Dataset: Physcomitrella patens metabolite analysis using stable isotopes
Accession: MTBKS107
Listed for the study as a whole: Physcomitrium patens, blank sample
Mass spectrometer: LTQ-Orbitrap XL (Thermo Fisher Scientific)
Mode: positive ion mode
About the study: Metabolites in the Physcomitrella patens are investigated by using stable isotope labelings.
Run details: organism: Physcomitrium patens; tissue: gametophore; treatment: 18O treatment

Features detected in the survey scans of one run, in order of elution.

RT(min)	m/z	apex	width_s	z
17.37	388.088	2.4e4	16	-
17.37	392.096	2.3e4	18	-
17.37	390.092	2.1e4	11	-
17.40	244.145	1.5e5	9	1
17.40	314.223	1.4e5	9	1
17.40	415.195	1.3e5	11	1
17.40	187.148	1.2e5	5	-
17.40	187.155	1.1e5	7	2
17.40	286.191	1.1e5	9	1
17.40	436.292	5.6e4	9	1
17.40	409.273	5.2e4	9	1
17.40	286.228	4.7e4	7	-
17.40	393.176	4.5e4	14	1
17.40	187.160	3.1e4	9	-
17.40	120.081	2.4e4	7	-
17.40	544.346	2.3e4	9	1
17.40	187.162	2.0e4	7	-
17.43	373.317	6.1e4	7	-
17.43	465.106	2.1e4	11	-
17.46	294.101	1.2e5	8	-
17.46	214.655	2.6e4	9	2
17.49	302.207	8.9e4	9	1
17.53	300.202	8.6e4	9	1
17.56	359.281	1.3e5	9	1
17.56	180.144	7.3e4	11	2
17.56	313.103	4.5e4	9	-
17.56	328.233	4.2e4	11	1
17.56	283.175	3.9e4	9	-
17.56	324.165	2.1e4	9	-
17.59	309.181	5.6e4	7	-
17.59	368.155	5.2e4	9	-
17.59	370.159	2.5e4	10	-
17.61	205.100	9.2e4	12	-
17.61	373.305	6.5e4	10	1
17.61	205.090	2.7e4	8	-
17.61	398.166	2.7e4	10	-
17.61	555.219	2.0e4	7	-
17.64	314.223	1.5e5	8	1
17.64	187.651	1.0e5	6	2
17.64	207.101	8.5e4	8	1
17.64	409.273	6.7e4	8	1
17.64	286.228	5.0e4	8	1
17.64	146.060	4.2e4	8	-
17.64	206.094	3.9e4	8	-
17.64	305.022	3.4e4	10	-
17.64	250.082	3.0e4	6	-
17.64	159.092	2.5e4	6	-
17.64	294.993	2.0e4	10	-
17.67	272.176	1.2e5	8	1
17.67	187.156	5.1e4	8	2
17.67	373.284	5.1e4	10	1
17.67	314.212	2.3e4	10	-
17.67	373.325	2.2e4	10	-
17.69	372.643	2.4e4	12	2
17.72	390.187	3.7e4	8	1
17.76	180.159	9.0e4	16	1
17.76	152.128	5.4e4	14	-
17.76	136.105	2.6e4	12	-
17.76	396.150	2.2e4	12	-
17.79	214.655	5.8e4	9	-
17.79	428.302	5.4e4	9	-
17.79	215.657	4.0e4	9	-
17.79	430.306	3.8e4	9	-
17.83	171.149	1.4e5	55	-
17.83	199.649	1.1e5	12	-
17.83	348.111	2.0e4	9	-
17.83	437.346	2.0e4	259	-
17.87	398.292	1.2e5	12	1
17.87	476.122	2.8e4	20	-
17.96	600.215	1.0e5	10	1
17.96	531.135	2.6e4	10	-
18.04	413.191	1.4e5	12	1
18.04	147.044	1.0e5	12	-
18.04	390.140	5.7e4	10	1
18.04	301.080	5.5e4	10	-
18.04	299.076	5.4e4	10	-
18.04	163.039	5.4e4	10	-
18.04	415.195	4.8e4	12	1
18.04	149.048	4.8e4	12	-
18.04	499.054	4.3e4	12	-
18.04	303.085	3.8e4	10	-
18.04	283.081	3.8e4	12	-
18.04	165.043	3.1e4	10	-
18.04	501.058	3.1e4	7	-
18.04	458.248	2.8e4	12	-
18.04	167.047	2.5e4	10	-
18.04	305.089	2.4e4	10	-
18.04	285.086	2.3e4	10	-
18.04	565.316	2.3e4	10	-
18.04	412.190	2.0e4	12	-
18.08	326.145	2.6e4	10	-
18.12	390.187	3.8e4	10	-
18.12	265.112	3.6e4	10	-
18.12	392.218	2.6e4	17	1
18.16	552.170	1.2e5	12	1
18.16	348.129	8.4e4	10	-
18.16	513.124	8.0e4	12	1
18.16	516.198	4.1e4	10	-
18.16	450.125	3.3e4	10	-
18.16	151.039	3.0e4	10	-
